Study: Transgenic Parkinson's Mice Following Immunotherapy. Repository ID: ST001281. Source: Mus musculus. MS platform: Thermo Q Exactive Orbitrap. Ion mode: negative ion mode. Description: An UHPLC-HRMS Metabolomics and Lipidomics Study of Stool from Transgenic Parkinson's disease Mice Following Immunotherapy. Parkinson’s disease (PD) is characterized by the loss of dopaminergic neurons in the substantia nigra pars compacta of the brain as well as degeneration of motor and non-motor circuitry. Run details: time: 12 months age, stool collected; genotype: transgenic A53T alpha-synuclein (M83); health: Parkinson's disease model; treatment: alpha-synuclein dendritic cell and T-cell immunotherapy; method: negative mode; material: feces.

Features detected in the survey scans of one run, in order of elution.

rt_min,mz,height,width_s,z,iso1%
14.04,714.013,2.9e4,12,2,45
14.04,535.546,1.4e4,6,-,-
14.05,248.918,2.6e4,7,-,-
14.05,902.742,1.7e4,7,-,-
14.05,384.855,1.6e4,2,-,-
14.07,752.715,3.7e4,9,1,55
14.07,713.511,3.3e4,10,1,39
14.07,248.993,1.4e4,3,-,-
14.07,520.877,2.3e4,17,-,-
14.07,670.004,1.5e4,25,-,-
14.08,1351.941,6.0e4,8,1,80
14.09,675.467,6.8e4,9,2,89
14.10,248.925,2.1e4,18,-,-
14.11,248.999,3.0e4,10,-,-
14.11,864.729,1.6e4,7,-,-
14.11,860.773,4.4e4,8,1,62
14.11,873.612,3.2e4,19,1,60
14.11,928.767,2.4e4,8,-,-
14.12,796.741,2.4e4,9,1,66
14.15,407.169,1.4e4,165,-,-
14.17,249.001,2.2e4,5,-,-
14.18,1256.974,4.7e4,15,1,86
14.18,805.624,2.7e4,19,1,63
14.22,720.520,2.7e4,12,2,88
14.25,248.920,2.3e4,7,-,-
14.25,521.044,1.6e4,6,-,-
14.25,384.859,1.5e4,3,-,-
14.34,248.997,1.6e4,5,-,-
14.34,1271.994,6.7e4,11,1,46
14.36,766.730,1.6e4,9,-,-
14.37,384.859,1.6e4,7,-,-
14.37,249.005,1.5e4,3,-,-
14.38,783.725,3.3e4,8,1,55
14.41,248.997,1.7e4,6,-,-
14.43,778.730,1.5e4,7,-,-
14.45,385.015,1.5e4,4,-,-
14.48,248.928,1.9e4,4,-,-
14.49,1054.784,1.4e4,48,-,-
14.50,923.823,1.8e4,14,-,-
14.50,930.841,1.6e4,18,-,-
14.50,640.912,1.5e4,7,-,-
14.51,520.878,2.3e4,12,-,-
14.52,1287.012,1.8e4,13,-,-
14.53,1285.006,4.9e4,14,-,-
14.55,1286.009,4.5e4,12,-,-
14.57,862.788,3.8e4,8,1,52
14.60,248.921,3.1e4,4,-,-
14.60,521.044,1.5e4,3,-,-
14.61,780.746,3.3e4,8,1,49
14.62,226.990,1.7e4,66,-,-
14.64,520.878,1.8e4,11,-,-
14.65,824.773,1.6e4,9,-,-
14.66,1299.022,1.7e4,15,-,-
14.67,248.998,2.3e4,5,-,-
14.71,1300.025,1.5e4,12,-,-
14.75,249.001,1.5e4,3,-,-
14.76,248.926,1.5e4,5,-,-
14.79,785.740,4.7e4,8,1,52
14.80,759.725,2.0e4,11,1,53
14.85,248.995,1.4e4,7,-,-
14.91,806.762,1.5e4,7,-,-
14.95,248.919,2.1e4,6,-,-
15.00,594.842,1.4e4,12,-,-
15.06,249.001,2.0e4,15,-,-
15.08,808.778,2.0e4,10,1,67
15.09,248.917,2.1e4,10,-,-
15.23,384.915,2.4e4,27,-,-
15.23,813.772,1.8e4,8,1,67
15.25,226.990,1.4e4,49,-,-
15.32,248.917,2.0e4,10,-,-
15.35,249.000,1.8e4,7,-,-
15.39,248.921,2.2e4,8,-,-
15.41,877.665,2.0e4,16,-,-
15.48,951.825,2.4e4,7,1,63
15.51,249.003,1.8e4,3,-,-
15.51,877.839,1.4e4,21,-,-
15.53,248.939,1.4e4,20,-,-
15.56,248.998,1.6e4,10,-,-
15.56,384.916,2.0e4,16,-,-
15.63,635.411,1.4e4,13,-,-
15.72,236.909,1.4e4,21,-,-
15.77,248.920,2.6e4,10,-,-
15.77,248.998,2.0e4,9,-,-
15.77,1065.815,1.6e4,9,-,-
15.78,384.916,2.2e4,6,-,-
15.79,920.713,2.1e4,16,-,-
15.80,979.857,2.2e4,6,1,61
15.82,919.711,2.8e4,15,-,-
15.85,818.613,1.9e4,8,2,106
15.91,226.990,1.4e4,40,-,-
15.93,781.611,1.4e4,7,2,95
15.94,825.619,2.1e4,11,2,102
15.97,1117.903,1.6e4,10,-,-
16.01,492.363,1.4e4,57,-,-
16.02,384.915,1.5e4,13,-,-
16.08,248.923,1.7e4,15,-,-
16.10,249.002,2.2e4,8,-,-
16.10,417.213,1.4e4,132,-,-
16.10,520.943,1.4e4,7,-,-
16.17,248.921,1.4e4,4,-,-
16.25,248.999,1.9e4,7,-,-
16.26,248.919,1.9e4,6,-,-
16.27,988.795,1.7e4,68,-,-
16.28,249.004,1.9e4,11,-,-
16.34,987.796,1.5e4,64,-,-
16.42,248.999,1.6e4,3,-,-
16.52,567.209,1.4e4,4,-,-
16.62,443.898,1.4e4,176,-,-
16.65,367.907,1.4e4,209,-,-
16.70,248.920,1.8e4,21,-,-
16.71,411.242,1.4e4,58,-,-
16.74,249.002,1.6e4,5,-,-
16.76,248.997,1.4e4,4,-,-
16.76,248.922,2.1e4,5,-,-
16.93,248.922,1.5e4,4,-,-
16.98,1122.771,1.4e4,21,-,-
16.99,384.910,1.5e4,44,-,-
17.00,248.923,1.8e4,5,-,-
17.05,999.865,1.7e4,8,-,-
17.05,384.956,1.4e4,6,-,-
17.06,1000.866,1.8e4,6,-,-
17.21,249.001,1.9e4,9,-,-
17.24,834.848,1.4e4,15,-,-
17.28,248.919,1.5e4,15,-,-
17.40,248.978,1.4e4,12,-,-
17.51,248.921,1.6e4,6,-,-
17.65,877.838,1.4e4,14,-,-
